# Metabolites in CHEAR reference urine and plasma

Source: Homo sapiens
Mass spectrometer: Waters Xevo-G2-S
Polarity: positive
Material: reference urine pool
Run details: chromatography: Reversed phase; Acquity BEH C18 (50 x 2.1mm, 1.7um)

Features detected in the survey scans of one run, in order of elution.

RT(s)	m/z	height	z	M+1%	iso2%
124	880.728	6.7e2	-	-	-
124	852.144	6.5e2	-	-	-
124	787.676	6.2e2	-	-	-
124	181.068	5.6e2	-	-	-
124	598.037	5.2e2	-	-	-
124	776.642	5.1e2	-	-	-
124	784.162	4.6e2	-	-	-
124	222.015	4.2e2	-	-	-
124	504.153	3.6e2	-	-	-
125	640.144	1.2e3	2	51	-
125	777.186	1.1e3	-	-	-
125	765.129	8.4e2	-	-	-
125	639.611	6.1e2	2	85	-
125	629.153	5.3e2	-	-	-
125	526.119	5.2e2	-	-	-
125	830.055	4.9e2	-	-	-
125	502.094	4.2e2	-	-	-
125	816.115	4.1e2	-	-	-
125	901.706	4.1e2	-	-	-
125	585.035	4.1e2	-	-	-
126	765.665	1.5e3	-	-	-
126	597.050	1.2e3	-	-	-
126	582.085	1.2e3	-	-	-
126	522.101	1.1e3	-	-	-
126	597.082	1.0e3	-	-	-
126	792.122	8.7e2	-	-	-
126	829.095	8.2e2	-	-	-
126	765.706	8.0e2	-	-	-
126	145.065	6.7e2	-	-	-
126	773.171	6.4e2	-	-	-
126	648.101	5.8e2	-	-	-
126	815.138	4.6e2	-	-	-
126	211.057	4.5e2	-	-	-
126	775.168	3.8e2	-	-	-
126	765.630	3.6e2	-	-	-
126	1103.127	3.4e2	-	-	-
127	548.182	7.5e2	-	-	-
127	836.107	7.3e2	-	-	-
127	186.530	7.2e2	-	-	-
127	502.130	6.2e2	-	-	-
127	504.135	5.3e2	-	-	-
127	522.583	4.7e2	-	-	-
127	787.710	4.1e2	-	-	-
127	796.139	3.8e2	-	-	-
127	1058.142	3.5e2	-	-	-
127	807.143	3.3e2	-	-	-
128	597.064	1.2e3	-	-	-
128	271.028	9.6e2	-	-	-
128	292.032	8.4e2	-	-	-
128	776.119	8.3e2	-	-	-
128	842.102	6.8e2	-	-	-
128	250.047	6.4e2	-	-	-
128	271.543	5.9e2	-	-	-
128	808.101	5.6e2	-	-	-
129	186.539	1.4e3	-	-	-
129	547.094	8.2e2	-	-	-
129	776.211	7.4e2	-	-	-
129	778.131	5.9e2	-	-	-
129	648.123	5.6e2	-	-	-
129	144.064	4.4e2	-	-	-
129	849.120	3.1e2	-	-	-
130	833.160	5.9e2	-	-	-
130	921.195	4.3e2	-	-	-
130	397.066	4.2e2	-	-	-
130	556.028	3.8e2	-	-	-
130	779.155	3.2e2	-	-	-
131	598.059	1.3e3	-	-	-
131	501.140	1.1e3	-	-	-
131	814.121	1.0e3	-	-	-
131	598.097	7.0e2	-	-	-
131	327.986	4.6e2	-	-	-
131	838.128	4.3e2	-	-	-
131	567.075	4.1e2	-	-	-
131	774.141	3.9e2	-	-	-
131	834.110	3.3e2	-	-	-
132	291.024	1.1e3	-	-	-
132	372.071	1.1e3	-	-	-
132	1005.234	7.9e2	-	-	-
132	143.064	7.5e2	-	-	-
132	301.530	5.4e2	-	-	-
132	836.064	3.3e2	-	-	-
133	525.130	7.6e2	-	-	-
133	194.117	7.4e2	-	-	-
133	815.109	5.6e2	-	-	-
133	666.097	3.2e2	-	-	-
134	167.018	1.2e3	-	-	-
134	275.041	1.1e3	-	-	-
134	350.985	1.0e3	-	-	-
134	171.100	4.4e2	-	-	-
134	813.115	3.4e2	-	-	-
136	137.988	1.1e3	-	-	-
136	814.108	1.1e3	-	-	-
136	158.962	1.0e3	-	-	-
136	276.046	1.0e3	-	-	-
136	170.122	9.9e2	-	-	-
136	186.959	5.5e2	-	-	-
136	250.077	4.4e2	-	-	-
137	776.139	9.9e2	-	-	-
137	168.084	9.2e2	-	-	-
137	503.098	7.5e2	-	-	-
